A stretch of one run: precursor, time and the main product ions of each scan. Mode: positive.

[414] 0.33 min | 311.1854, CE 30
<peaks>
311.1847 [100]
123.0802 [90]
297.0479 [78]
150.9470 [70]
</peaks>

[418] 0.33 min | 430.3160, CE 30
<peaks>
88.1120 [100]
69.0637 [35]
97.0652 [33]
169.0874 [33]
162.9120 [27]
</peaks>

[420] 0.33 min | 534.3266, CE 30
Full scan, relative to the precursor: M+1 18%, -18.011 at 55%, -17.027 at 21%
<peaks>
510.5091 [100]
468.6703 [96]
99.0436 [96]
285.1754 [94]
452.0044 [89]
</peaks>

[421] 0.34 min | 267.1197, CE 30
<peaks>
267.1208 [100]
169.0861 [77]
203.1435 [63]
123.0801 [57]
</peaks>

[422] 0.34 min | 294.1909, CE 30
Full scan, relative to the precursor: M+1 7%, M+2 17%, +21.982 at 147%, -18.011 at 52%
<peaks>
74.6564 [100]
66.3001 [93]
88.3953 [92]
187.2885 [88]
269.1247 [87]
63.1073 [83]
</peaks>

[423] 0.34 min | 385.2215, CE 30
<peaks>
123.0414 [100]
137.0577 [90]
88.1119 [82]
97.0647 [80]
146.1182 [70]
59.0606 [70]
117.0298 [66]
283.0408 [59]
</peaks>

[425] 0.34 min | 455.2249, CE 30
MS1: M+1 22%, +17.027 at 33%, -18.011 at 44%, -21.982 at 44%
<peaks>
244.7528 [100]
102.2974 [94]
</peaks>

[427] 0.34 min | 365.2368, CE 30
<peaks>
104.9917 [100]
163.1402 [76]
57.0336 [72]
232.2744 [68]
123.0799 [67]
78.0647 [61]
</peaks>

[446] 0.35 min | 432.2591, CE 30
<peaks>
88.1118 [100]
97.0646 [22]
159.8970 [19]
256.0794 [19]
</peaks>

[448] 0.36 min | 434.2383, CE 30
<peaks>
88.1120 [100]
103.3448 [36]
69.1927 [34]
262.8549 [33]
</peaks>

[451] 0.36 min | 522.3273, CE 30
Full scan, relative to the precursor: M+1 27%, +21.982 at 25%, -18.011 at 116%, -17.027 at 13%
<peaks>
88.1118 [100]
101.5968 [62]
58.4255 [58]
59.8847 [57]
</peaks>

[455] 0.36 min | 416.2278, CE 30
<peaks>
88.1120 [100]
142.1319 [60]
365.9298 [58]
71.0311 [53]
</peaks>

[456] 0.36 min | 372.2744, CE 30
<peaks>
88.1120 [100]
305.6611 [45]
60.0386 [39]
91.6344 [38]
58.2837 [35]
</peaks>

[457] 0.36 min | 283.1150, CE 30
<peaks>
104.9921 [100]
283.1165 [52]
260.8181 [48]
123.0802 [42]
59.0005 [41]
</peaks>

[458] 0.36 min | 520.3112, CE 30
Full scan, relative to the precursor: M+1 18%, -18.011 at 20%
<peaks>
88.1120 [100]
169.1021 [63]
392.6410 [55]
65.1285 [52]
101.4718 [50]
76.5426 [47]
78.4204 [45]
</peaks>

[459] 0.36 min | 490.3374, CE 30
<peaks>
88.1122 [100]
99.0437 [85]
97.0645 [50]
435.9050 [38]
439.3002 [36]
320.3607 [34]
272.1970 [32]
321.8260 [30]
</peaks>

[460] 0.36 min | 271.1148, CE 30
<peaks>
167.1069 [100]
139.1146 [83]
62.0699 [79]
113.0595 [75]
</peaks>

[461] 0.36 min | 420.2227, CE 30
<peaks>
97.0648 [100]
170.1489 [91]
93.7250 [90]
153.5554 [90]
103.5229 [81]
200.4896 [77]
90.1646 [76]
209.3502 [73]
178.1231 [72]
</peaks>

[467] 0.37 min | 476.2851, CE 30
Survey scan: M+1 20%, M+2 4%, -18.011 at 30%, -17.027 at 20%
<peaks>
59.0604 [100]
114.0788 [98]
82.9683 [87]
137.0587 [87]
99.0440 [86]
376.1093 [86]
88.1119 [84]
420.3748 [81]
54.0585 [81]
106.1422 [80]
74.0962 [80]
</peaks>

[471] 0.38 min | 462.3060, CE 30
<peaks>
88.1119 [100]
102.1272 [81]
99.0440 [52]
59.0605 [39]
244.7225 [36]
</peaks>

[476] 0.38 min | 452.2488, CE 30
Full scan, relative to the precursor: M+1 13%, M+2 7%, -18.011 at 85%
<peaks>
257.4016 [100]
223.4310 [100]
55.3335 [99]
78.1311 [96]
63.6090 [83]
</peaks>

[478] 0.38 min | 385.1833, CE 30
<peaks>
97.0646 [100]
88.1122 [71]
367.2272 [55]
123.0813 [50]
243.8795 [43]
182.0867 [41]
</peaks>

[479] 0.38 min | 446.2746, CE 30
<peaks>
88.1121 [100]
70.9771 [20]
</peaks>

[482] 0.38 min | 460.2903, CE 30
<peaks>
88.1120 [100]
102.1280 [48]
199.8583 [47]
113.0590 [45]
</peaks>

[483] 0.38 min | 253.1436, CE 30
<peaks>
253.1433 [100]
71.9556 [66]
</peaks>

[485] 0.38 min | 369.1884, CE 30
<peaks>
99.0439 [100]
159.2330 [97]
108.9108 [97]
83.4110 [89]
209.6480 [85]
218.9089 [79]
</peaks>

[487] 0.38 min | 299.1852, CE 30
<peaks>
113.7157 [100]
</peaks>

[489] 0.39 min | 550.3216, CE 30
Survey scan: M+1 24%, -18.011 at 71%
<peaks>
104.0976 [100]
99.0435 [99]
227.9908 [85]
173.1388 [84]
</peaks>

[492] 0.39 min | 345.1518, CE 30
<peaks>
88.1119 [100]
205.0356 [94]
89.9714 [88]
136.0661 [81]
</peaks>

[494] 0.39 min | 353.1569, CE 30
<peaks>
353.1569 [100]
97.0647 [95]
65.0693 [72]
202.2509 [72]
236.7976 [72]
</peaks>

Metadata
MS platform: Thermo Orbitrap ID-X Tribrid
Study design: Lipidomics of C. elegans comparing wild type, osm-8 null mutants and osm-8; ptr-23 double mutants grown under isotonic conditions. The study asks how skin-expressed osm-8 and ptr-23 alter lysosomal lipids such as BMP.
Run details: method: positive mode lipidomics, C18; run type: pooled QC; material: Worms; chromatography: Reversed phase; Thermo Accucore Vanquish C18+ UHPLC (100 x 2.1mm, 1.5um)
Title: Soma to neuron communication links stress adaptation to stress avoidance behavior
